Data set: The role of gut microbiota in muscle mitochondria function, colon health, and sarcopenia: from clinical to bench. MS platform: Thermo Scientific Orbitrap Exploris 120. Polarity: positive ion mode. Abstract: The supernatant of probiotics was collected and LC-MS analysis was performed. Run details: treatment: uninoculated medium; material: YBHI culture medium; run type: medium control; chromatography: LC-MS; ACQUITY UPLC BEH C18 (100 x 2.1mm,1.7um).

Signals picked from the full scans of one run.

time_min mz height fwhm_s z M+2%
3.50 416.1 1.3e6 3 - -
3.50 316.9 1.2e6 5 - -
3.50 386.2 1.2e6 3 - -
3.50 177.0 9.5e5 3 - -
3.50 496.2 9.1e5 3 - -
3.50 291.1 7.8e5 5 - -
3.50 461.2 6.0e5 2 - -
3.50 483.1 5.2e5 3 - -
3.50 310.0 4.5e5 4 - -
3.50 313.1 4.4e5 4 - -
3.50 356.1 4.2e5 3 - -
3.50 1105.1 3.7e5 3 - -
3.50 1093.6 3.0e5 3 - -
3.51 346.2 3.0e6 2 - -
3.51 389.2 2.7e6 3 1 -
3.51 252.1 1.8e6 4 - -
3.51 310.2 1.8e6 3 - -
3.51 368.2 1.8e6 3 - -
3.51 274.1 1.4e6 3 - -
3.51 380.1 9.7e5 3 - -
3.51 558.3 7.7e5 5 - -
3.51 571.3 7.4e5 3 - -
3.51 193.1 6.7e5 3 - -
3.51 219.1 6.5e5 3 - -
3.51 402.1 6.2e5 4 - -
3.51 758.3 5.8e5 4 - -
3.51 412.1 4.7e5 3 - -
3.51 378.1 4.3e5 4 - -
3.51 648.3 3.6e5 8 - -
3.51 339.2 3.5e5 6 - -
3.51 422.9 2.9e5 3 - -
3.51 168.9 2.8e5 3 - -
3.52 514.3 3.2e6 6 1 -
3.52 562.3 2.5e6 6 1 -
3.52 265.1 1.9e6 7 - -
3.52 327.1 1.9e6 3 - -
3.52 536.3 1.9e6 4 1 23
3.52 584.2 1.7e6 3 - -
3.52 358.2 1.5e6 3 - -
3.52 220.1 1.5e6 3 - -
